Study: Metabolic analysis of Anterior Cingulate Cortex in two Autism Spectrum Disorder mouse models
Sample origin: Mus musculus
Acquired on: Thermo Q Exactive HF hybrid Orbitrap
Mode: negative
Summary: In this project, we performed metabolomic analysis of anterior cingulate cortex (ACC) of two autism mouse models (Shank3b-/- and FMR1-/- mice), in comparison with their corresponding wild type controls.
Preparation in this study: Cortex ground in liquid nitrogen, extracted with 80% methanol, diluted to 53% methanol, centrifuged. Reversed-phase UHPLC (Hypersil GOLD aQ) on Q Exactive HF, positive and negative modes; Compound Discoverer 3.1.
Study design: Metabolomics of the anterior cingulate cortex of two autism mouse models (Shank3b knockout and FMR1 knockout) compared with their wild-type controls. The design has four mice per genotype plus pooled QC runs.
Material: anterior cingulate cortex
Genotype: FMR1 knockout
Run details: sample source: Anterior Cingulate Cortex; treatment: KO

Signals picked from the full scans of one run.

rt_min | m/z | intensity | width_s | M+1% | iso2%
14.86 | 432.2626 | 3.0e5 | 16 | - | -
14.88 | 542.4666 | 7.7e5 | 6 | - | -
14.88 | 389.2513 | 4.9e5 | 7 | - | -
14.88 | 1091.9891 | 4.0e5 | 4 | - | -
14.88 | 583.4723 | 1.0e6 | 4 | 51 | -
14.88 | 628.4140 | 8.8e5 | 5 | - | -
14.88 | 256.2611 | 7.0e5 | 4 | - | -
14.88 | 258.1025 | 5.7e5 | 3 | - | -
14.88 | 561.4893 | 5.1e5 | 3 | - | -
14.88 | 252.4106 | 5.0e5 | 4 | - | -
14.88 | 410.2775 | 4.9e5 | 6 | - | -
14.88 | 635.4562 | 3.9e5 | 5 | - | -
14.89 | 824.6347 | 8.8e5 | 3 | 57 | -
14.89 | 375.2736 | 6.1e5 | 6 | - | -
14.89 | 374.2773 | 4.2e5 | 4 | - | -
14.89 | 254.5602 | 3.5e5 | 3 | - | -
14.89 | 105.0175 | 3.5e5 | 6 | - | -
14.89 | 1014.8112 | 3.1e5 | 6 | - | -
14.89 | 605.4648 | 3.1e5 | 5 | - | -
14.89 | 600.4202 | 2.5e5 | 3 | - | -
14.90 | 826.5971 | 8.3e5 | 4 | 66 | -
14.90 | 627.4150 | 7.9e5 | 5 | - | -
14.90 | 365.2372 | 7.8e5 | 4 | - | -
14.90 | 823.6342 | 5.4e5 | 2 | - | -
14.90 | 433.3330 | 4.4e5 | 4 | - | -
14.90 | 388.2551 | 4.2e5 | 8 | - | -
14.90 | 255.5206 | 4.1e5 | 6 | - | -
14.90 | 727.4508 | 3.7e5 | 3 | - | -
14.90 | 223.0288 | 3.6e5 | 19 | - | -
14.90 | 874.6512 | 3.2e5 | 5 | - | -
14.90 | 353.2317 | 2.8e5 | 6 | - | -
14.90 | 627.4467 | 2.5e5 | 4 | - | -
14.91 | 436.2839 | 1.1e6 | 4 | - | -
14.91 | 256.4665 | 8.8e5 | 4 | - | -
14.91 | 629.4137 | 5.9e5 | 4 | - | -
14.91 | 556.3183 | 5.0e5 | 4 | - | -
14.91 | 836.5383 | 2.9e5 | 9 | - | -
14.91 | 176.0596 | 2.4e5 | 5 | - | -
14.91 | 351.2210 | 4.7e5 | 6 | - | -
14.91 | 605.4282 | 3.9e5 | 3 | - | -
14.91 | 145.0945 | 2.9e5 | 3 | - | -
14.92 | 566.3475 | 8.1e5 | 5 | - | -
14.92 | 355.1592 | 7.1e5 | 9 | - | -
14.92 | 652.2932 | 6.2e5 | 5 | - | -
14.92 | 145.0914 | 3.5e5 | 4 | - | -
14.92 | 433.2594 | 3.2e5 | 14 | - | -
14.92 | 383.2109 | 3.0e5 | 3 | - | -
14.92 | 271.2283 | 2.6e5 | 4 | - | -
14.93 | 835.5348 | 7.5e5 | 25 | - | -
14.93 | 417.2416 | 6.5e5 | 5 | - | -
14.93 | 630.3797 | 6.5e5 | 4 | - | -
14.93 | 819.5960 | 5.3e5 | 4 | - | -
14.95 | 293.2493 | 1.1e6 | 4 | - | -
14.95 | 384.3124 | 1.0e6 | 5 | - | -
14.95 | 794.5721 | 9.7e5 | 16 | 58 | -
14.95 | 343.1412 | 9.2e5 | 4 | - | -
14.95 | 324.2912 | 5.3e5 | 4 | - | -
14.95 | 445.2409 | 4.3e5 | 3 | - | -
14.95 | 398.2298 | 3.8e5 | 16 | - | -
14.95 | 431.1551 | 3.7e5 | 5 | - | -
14.97 | 145.0297 | 2.3e5 | 4 | - | -
14.98 | 568.4818 | 4.0e5 | 8 | - | -
14.98 | 757.3331 | 3.5e5 | 4 | - | -
14.98 | 165.0411 | 2.1e5 | 4 | - | -
15.00 | 435.1336 | 8.2e5 | 4 | - | -
15.00 | 611.5269 | 7.0e5 | 3 | - | -
15.00 | 679.4466 | 5.6e5 | 6 | - | -
15.00 | 763.3262 | 3.6e5 | 7 | - | -
15.00 | 165.8379 | 2.5e5 | 4 | - | -
15.00 | 128.9500 | 2.0e5 | 4 | - | -
15.00 | 680.4453 | 8.4e5 | 6 | - | -
15.00 | 158.9393 | 5.9e5 | 40 | - | -
15.00 | 234.0429 | 4.7e5 | 7 | - | -
15.00 | 264.0344 | 4.6e5 | 7 | - | -
15.00 | 243.9582 | 4.0e5 | 9 | - | -
15.00 | 194.0310 | 3.4e5 | 6 | - | -
15.02 | 901.6800 | 8.3e5 | 5 | - | -
15.02 | 153.0159 | 5.7e5 | 5 | - | -
15.02 | 174.9516 | 5.4e5 | 10 | - | -
15.02 | 454.2558 | 5.3e5 | 46 | - | -
15.02 | 131.9447 | 4.7e5 | 13 | - | -
15.02 | 195.0272 | 2.8e5 | 5 | - | -
15.02 | 675.4891 | 9.8e5 | 7 | - | -
15.02 | 676.4907 | 9.4e5 | 5 | - | -
15.02 | 753.4651 | 8.4e5 | 5 | 46 | -
15.02 | 401.2893 | 8.4e5 | 6 | - | -
15.02 | 232.0476 | 6.8e5 | 5 | - | -
15.02 | 889.7245 | 6.5e5 | 4 | - | -
15.02 | 233.0434 | 6.5e5 | 5 | - | -
15.02 | 231.0505 | 5.8e5 | 3 | - | -
15.02 | 284.5684 | 5.5e5 | 6 | - | -
15.02 | 473.1531 | 5.0e5 | 111 | - | -
15.02 | 458.2763 | 5.0e5 | 4 | - | -
15.02 | 176.0203 | 4.1e5 | 4 | - | -
15.02 | 216.0388 | 3.8e5 | 7 | - | -
15.04 | 604.4516 | 8.0e5 | 6 | - | -
15.04 | 391.2530 | 5.7e5 | 8 | - | -
15.04 | 549.4015 | 4.2e5 | 10 | - | -
15.04 | 190.0752 | 4.2e5 | 14 | - | -
15.04 | 631.4804 | 4.1e5 | 6 | - | -
